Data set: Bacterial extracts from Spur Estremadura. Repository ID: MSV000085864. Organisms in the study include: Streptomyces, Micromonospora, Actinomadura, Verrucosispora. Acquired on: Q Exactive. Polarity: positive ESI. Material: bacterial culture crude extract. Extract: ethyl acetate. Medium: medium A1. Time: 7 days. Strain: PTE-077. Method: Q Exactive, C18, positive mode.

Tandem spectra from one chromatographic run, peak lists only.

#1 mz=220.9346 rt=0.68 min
strong (>30%): 90.977 121.065
medium (5-30%): 138.091 180.102

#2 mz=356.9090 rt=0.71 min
strong (>30%): 90.977 220.934 287.885 288.922
weak (<5%): 305.895

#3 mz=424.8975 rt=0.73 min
strong (>30%): 90.977 220.934 288.921

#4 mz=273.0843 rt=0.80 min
strong (>30%): 123.079
medium (5-30%): 90.977 221.931 249.926 273.083
weak (<5%): 110.060

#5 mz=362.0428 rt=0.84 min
strong (>30%): 235.986 264.989 339.026
medium (5-30%): 90.977 207.991 248.993 250.973 262.002 282.998 289.996
weak (<5%): 267.005 305.741 305.770

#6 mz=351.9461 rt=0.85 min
strong (>30%): 90.977
medium (5-30%): 176.056 192.019 324.061 351.947
weak (<5%): 128.986 210.030 306.050

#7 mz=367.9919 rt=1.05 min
strong (>30%): 177.064
medium (5-30%): 92.047 155.081 176.056 178.071 208.046 213.919 279.975 305.707 305.742 321.988 322.023 340.000 349.986

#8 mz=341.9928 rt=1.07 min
strong (>30%): 177.063
medium (5-30%): 83.073 90.977 176.056 229.022 301.007 305.726 305.759 313.996
weak (<5%): 179.078 255.000

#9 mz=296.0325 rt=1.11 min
strong (>30%): 211.016 227.011 229.027 255.006 273.017
medium (5-30%): 90.977 125.071 197.000 208.883 226.893 245.021 272.836
weak (<5%): 97.077 254.981

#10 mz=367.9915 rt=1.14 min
strong (>30%): 177.063
medium (5-30%): 92.048 155.082 176.056 178.072 208.046 279.975 321.988 339.996 349.987
weak (<5%): 83.073 90.977 172.911 206.926

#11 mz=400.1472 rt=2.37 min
strong (>30%): 122.071 400.147
medium (5-30%): 81.045 115.021 120.048 123.079 241.111 325.874
weak (<5%): 110.071 124.087 167.093

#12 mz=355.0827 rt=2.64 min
strong (>30%): 253.998
medium (5-30%): 90.977 210.008 226.003 272.009 296.046 314.055 332.066
weak (<5%): 252.991

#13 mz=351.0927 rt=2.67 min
strong (>30%): 90.977 283.105 305.087
medium (5-30%): 199.045 305.725 305.755
weak (<5%): 305.785

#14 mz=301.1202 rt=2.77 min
strong (>30%): 130.065 283.107 284.103
medium (5-30%): 170.060 211.087 239.081 247.087 301.117
weak (<5%): 185.071 265.097

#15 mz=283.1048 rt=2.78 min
strong (>30%): 118.032 119.036 238.075 283.107
medium (5-30%): 123.080 145.173 211.087 227.757 237.073
weak (<5%): 90.977

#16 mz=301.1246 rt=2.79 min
strong (>30%): 130.065 283.107 284.103
medium (5-30%): 170.060 185.071 211.086 239.081 247.087
weak (<5%): 169.076 187.087 265.097

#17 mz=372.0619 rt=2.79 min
strong (>30%): 269.993
medium (5-30%): 98.985 170.069 225.968 226.003 241.999 288.004 298.061 305.711 305.740 305.771 326.055 344.067 372.060

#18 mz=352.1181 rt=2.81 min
strong (>30%): 84.960 136.062 220.119 301.107 329.102
medium (5-30%): 202.109 283.096 311.091 319.118 347.112 352.119
weak (<5%): 90.977 102.971

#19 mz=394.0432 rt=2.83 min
strong (>30%): 84.960 205.058 267.975 329.102 330.105 348.114 394.043
medium (5-30%): 203.959 205.094 225.978 248.113 302.111 347.113 366.048

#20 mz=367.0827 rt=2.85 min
strong (>30%): 282.029 326.056 344.066
medium (5-30%): 211.986 227.983 255.006 267.006 283.001 286.024 297.053 298.061 300.040 312.040
weak (<5%): 241.998

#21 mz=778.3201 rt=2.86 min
strong (>30%): 344.067 506.182 524.193
medium (5-30%): 282.029 298.062 299.069 326.056 365.101 450.118 463.126 552.186
weak (<5%): 312.040 341.066

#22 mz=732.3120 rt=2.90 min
strong (>30%): 506.182
medium (5-30%): 252.031 280.026 299.069 341.067 348.100 460.149 463.125 524.192
weak (<5%): 365.102

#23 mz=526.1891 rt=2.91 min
strong (>30%): 524.193
medium (5-30%): 201.076 219.981 274.041 299.069 302.008 341.067 348.100 365.103 450.119 463.124 506.182 526.189
weak (<5%): 366.112

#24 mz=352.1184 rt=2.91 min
strong (>30%): 301.107 311.091 329.102
medium (5-30%): 84.960 265.085 283.096 319.118 347.112
weak (<5%): 220.120 352.117

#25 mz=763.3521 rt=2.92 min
strong (>30%): 301.107 311.091 329.102
medium (5-30%): 84.960 283.097 319.119 347.112 537.223
weak (<5%): 491.217

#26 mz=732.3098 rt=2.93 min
strong (>30%): 506.182
medium (5-30%): 252.032 280.026 299.068 341.066 365.103 460.150 463.126 507.184 524.193
weak (<5%): 205.990 219.981 279.019 348.101

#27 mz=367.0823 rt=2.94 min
strong (>30%): 282.029 326.056 344.066
medium (5-30%): 211.987 227.983 241.998 255.006 267.006 283.001 286.024 297.053 298.061 300.041 312.040

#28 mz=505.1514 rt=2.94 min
strong (>30%): 205.990 344.066 400.108 459.145
medium (5-30%): 219.982 251.022 252.031 280.025 282.030 294.029 299.068 326.056 387.100 418.120

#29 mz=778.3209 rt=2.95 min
strong (>30%): 344.066 506.182 524.193
medium (5-30%): 203.991 282.030 298.059 299.069 326.058 341.069 365.103 463.126 547.456

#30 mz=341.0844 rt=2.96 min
strong (>30%): 256.030 274.041 318.067
medium (5-30%): 211.989 213.984 231.994 241.007 259.018 312.041 341.083
weak (<5%): 181.098 220.985 254.035 316.073

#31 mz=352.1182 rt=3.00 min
strong (>30%): 301.107 329.102
medium (5-30%): 84.960 233.091 265.085 283.096 311.092 319.118 329.140 347.114
weak (<5%): 288.093 306.110

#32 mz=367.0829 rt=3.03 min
strong (>30%): 282.030 326.055 344.066
medium (5-30%): 201.076 227.983 241.999 283.001 286.026 298.063 300.041 303.065 312.039 321.083 343.881

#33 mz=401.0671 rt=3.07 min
strong (>30%): 314.035 316.014 318.029 332.045 360.040 378.051
medium (5-30%): 165.971 179.987 240.990 286.040 288.020 289.027 304.014 304.050

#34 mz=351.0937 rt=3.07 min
strong (>30%): 90.977 283.105 305.087
weak (<5%): 214.032

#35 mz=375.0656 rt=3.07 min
strong (>30%): 290.013 306.046 314.035 318.029 352.052
medium (5-30%): 240.991 253.112 281.107 286.040 288.019 289.027 304.050 334.041 375.065

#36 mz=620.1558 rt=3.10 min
strong (>30%): 574.151
medium (5-30%): 286.040 314.035 333.053 375.051 483.096 592.160
weak (<5%): 269.992 348.040 382.086

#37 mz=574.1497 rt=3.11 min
strong (>30%): 333.053 574.151
medium (5-30%): 86.061 286.041 302.037 314.034 315.043 318.031 348.041 366.050 375.051 400.095 483.096 531.146

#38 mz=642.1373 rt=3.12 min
strong (>30%): 355.034 614.144
medium (5-30%): 203.959 283.105 336.012 354.026 397.034 440.086 500.085 505.078 553.116 574.151 596.131 642.139

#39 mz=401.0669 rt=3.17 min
strong (>30%): 314.035 316.014 332.045 360.040 378.051
medium (5-30%): 179.987 239.983 240.991 286.040 288.019 289.027 304.014 304.050 318.029

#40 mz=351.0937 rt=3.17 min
strong (>30%): 90.977 283.105 305.087

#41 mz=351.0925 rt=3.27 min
strong (>30%): 90.977 283.105 305.087
medium (5-30%): 321.192

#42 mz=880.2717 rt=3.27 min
strong (>30%): 315.042 333.053 348.040 361.048 366.051 483.095 592.161 610.171
medium (5-30%): 189.115 286.040 314.035 317.032 360.041 574.154

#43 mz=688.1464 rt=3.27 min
strong (>30%): 283.105 400.032 642.138
medium (5-30%): 203.959 207.967 225.977 254.102 267.975 278.966 354.027 356.041 383.030 428.026 446.041

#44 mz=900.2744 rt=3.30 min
strong (>30%): 314.035 333.053 334.042 335.049 380.046 612.168
medium (5-30%): 86.060 189.115 286.040 317.034 366.049 378.051 592.161 594.159

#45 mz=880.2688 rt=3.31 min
strong (>30%): 315.042 333.053 361.047 366.050 592.163
medium (5-30%): 189.115 286.040 314.033 317.034 348.041 360.041 483.096 574.154 610.172

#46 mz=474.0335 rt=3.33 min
strong (>30%): 283.105 400.033
medium (5-30%): 182.057 203.960 207.966 225.977 254.102 262.973 267.975 282.096 354.029 382.023 428.030 446.045

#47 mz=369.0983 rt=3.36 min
strong (>30%): 253.998
medium (5-30%): 90.977 210.009 226.003 272.009 328.071 346.082
weak (<5%): 228.019

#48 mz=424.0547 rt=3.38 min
strong (>30%): 233.126
medium (5-30%): 134.058 176.056 190.120 213.917 232.118 305.679 378.047 396.060
weak (<5%): 279.976 364.029

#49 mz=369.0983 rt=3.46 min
strong (>30%): 253.998
medium (5-30%): 90.977 210.008 226.003 228.019 272.009 328.071 346.081

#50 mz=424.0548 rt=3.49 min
strong (>30%): 147.092 233.126
medium (5-30%): 134.058 146.060 189.063 213.918 232.119 279.135
weak (<5%): 90.978 176.056 190.121 327.871 364.031 378.051

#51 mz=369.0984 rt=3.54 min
strong (>30%): 253.998
medium (5-30%): 90.977 210.008 226.003 272.009 328.072
weak (<5%): 228.019 346.082

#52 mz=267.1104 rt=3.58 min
strong (>30%): 267.112
medium (5-30%): 90.977 223.087 225.915 249.102
weak (<5%): 121.065 123.100 190.087

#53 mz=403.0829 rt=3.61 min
strong (>30%): 173.120 201.115 252.990 271.001 344.045 362.056
medium (5-30%): 90.977 104.063 224.996 243.006 267.110 301.039 316.051 380.066

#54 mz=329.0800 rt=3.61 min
strong (>30%): 98.985
medium (5-30%): 174.992 176.989 301.086 319.095 329.080

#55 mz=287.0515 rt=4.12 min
strong (>30%): 130.065 131.069 287.051
medium (5-30%): 175.086 230.092
weak (<5%): 171.063

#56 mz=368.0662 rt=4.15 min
strong (>30%): 84.960 327.040 345.050
medium (5-30%): 258.056 276.065 299.046 317.056 335.066 368.066

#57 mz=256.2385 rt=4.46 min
strong (>30%): 90.977
medium (5-30%): 84.961 132.903 146.060 159.841 182.948 211.145 214.124 214.924 232.931 237.998

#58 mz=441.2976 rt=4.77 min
strong (>30%): 177.055 441.297
medium (5-30%): 90.977 145.028 209.100 265.154 305.683
weak (<5%): 109.036

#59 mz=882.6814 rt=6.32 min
strong (>30%): 85.102 149.023
medium (5-30%): 108.127 127.149 138.056 144.872 167.034 275.164 293.174 335.393 419.315 475.282

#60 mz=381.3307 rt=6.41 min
strong (>30%): 381.329
medium (5-30%): 129.048 145.043 363.319
weak (<5%): 111.081 113.017 131.027 144.176 145.164 216.798 347.287 365.298 367.866

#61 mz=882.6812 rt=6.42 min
strong (>30%): 85.102 149.023
medium (5-30%): 127.148 167.034 275.164 293.175 419.315

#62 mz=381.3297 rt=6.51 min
strong (>30%): 381.329
medium (5-30%): 129.048 145.043 363.318
weak (<5%): 113.017 131.027 147.022 323.161 347.286 365.297

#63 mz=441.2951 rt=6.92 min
strong (>30%): 441.298
medium (5-30%): 89.060 133.086 177.113 305.667 305.696 315.157
weak (<5%): 83.985 98.929 118.131 177.842 199.125 305.725 305.759

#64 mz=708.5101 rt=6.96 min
strong (>30%): 439.203 495.265 551.327 607.390 663.453
medium (5-30%): 305.677 327.077 383.139
weak (<5%): 551.245

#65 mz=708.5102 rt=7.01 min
strong (>30%): 383.141 439.203 495.266 551.329 607.390 663.453
medium (5-30%): 327.077
weak (<5%): 305.686

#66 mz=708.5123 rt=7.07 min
strong (>30%): 439.203 495.266 551.328 607.391 663.454
medium (5-30%): 327.078 383.140

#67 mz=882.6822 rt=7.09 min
strong (>30%): 85.102 149.023
medium (5-30%): 127.149 167.034 275.167 293.176 419.318

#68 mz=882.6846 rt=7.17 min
strong (>30%): 85.102 149.023
medium (5-30%): 127.148 167.034 293.173 305.684 419.314

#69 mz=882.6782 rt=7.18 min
strong (>30%): 85.102 149.023
medium (5-30%): 127.148 167.034 305.669 419.317
weak (<5%): 275.166

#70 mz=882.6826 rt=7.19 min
strong (>30%): 85.102 149.023
medium (5-30%): 127.148 167.034 275.164 293.175 305.673 419.316
weak (<5%): 305.702

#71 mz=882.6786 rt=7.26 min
strong (>30%): 149.023
medium (5-30%): 85.102 167.034

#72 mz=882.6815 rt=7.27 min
strong (>30%): 149.023
medium (5-30%): 85.102 167.034

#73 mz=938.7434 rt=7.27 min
strong (>30%): 149.023
medium (5-30%): 85.102 167.034 307.190
weak (<5%): 141.164 447.347

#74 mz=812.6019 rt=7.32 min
strong (>30%): 149.023
medium (5-30%): 85.102 167.034

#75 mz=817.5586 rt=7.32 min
strong (>30%): 371.219 469.328
medium (5-30%): 329.172
weak (<5%): 189.015

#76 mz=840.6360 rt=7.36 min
strong (>30%): 149.023
medium (5-30%): 85.102 167.034 307.190
weak (<5%): 205.086

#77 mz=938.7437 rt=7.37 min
strong (>30%): 149.023
medium (5-30%): 85.102 167.034 307.190
weak (<5%): 99.117 141.163

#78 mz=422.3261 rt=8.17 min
strong (>30%): 85.102 86.105 149.023 150.027 151.028 152.031
medium (5-30%): 87.108 128.151 168.037 169.039
weak (<5%): 127.148 167.034

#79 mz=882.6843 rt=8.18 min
strong (>30%): 85.102 149.023
medium (5-30%): 127.148 167.034 275.164 293.175 419.315

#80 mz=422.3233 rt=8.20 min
strong (>30%): 85.102 86.105 149.023 150.027 151.028 152.031
medium (5-30%): 87.108 128.152 168.037 169.039
weak (<5%): 127.148

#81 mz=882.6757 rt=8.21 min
strong (>30%): 85.102 149.023
medium (5-30%): 127.148 167.034 275.164 293.175 419.316

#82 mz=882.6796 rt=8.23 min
strong (>30%): 85.102 149.023
medium (5-30%): 127.148 167.034 275.164 293.175 419.315

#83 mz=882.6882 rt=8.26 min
strong (>30%): 85.102 149.023
medium (5-30%): 127.148 167.034 275.164 293.174 419.316

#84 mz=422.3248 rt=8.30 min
strong (>30%): 85.102 86.105 149.023 150.027 151.028 152.031
medium (5-30%): 87.108

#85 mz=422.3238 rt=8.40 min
strong (>30%): 85.102 149.023 150.027 151.028 152.031
medium (5-30%): 86.105
weak (<5%): 87.108

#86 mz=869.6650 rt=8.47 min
strong (>30%): 85.102 149.023
medium (5-30%): 127.148 150.027 167.034 275.164
weak (<5%): 86.105

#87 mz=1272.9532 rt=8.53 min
strong (>30%): 149.023
medium (5-30%): 85.102 150.027 275.164 419.315
weak (<5%): 127.148

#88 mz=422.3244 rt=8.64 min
strong (>30%): 149.023 150.027 151.028 152.031
medium (5-30%): 85.102 86.105
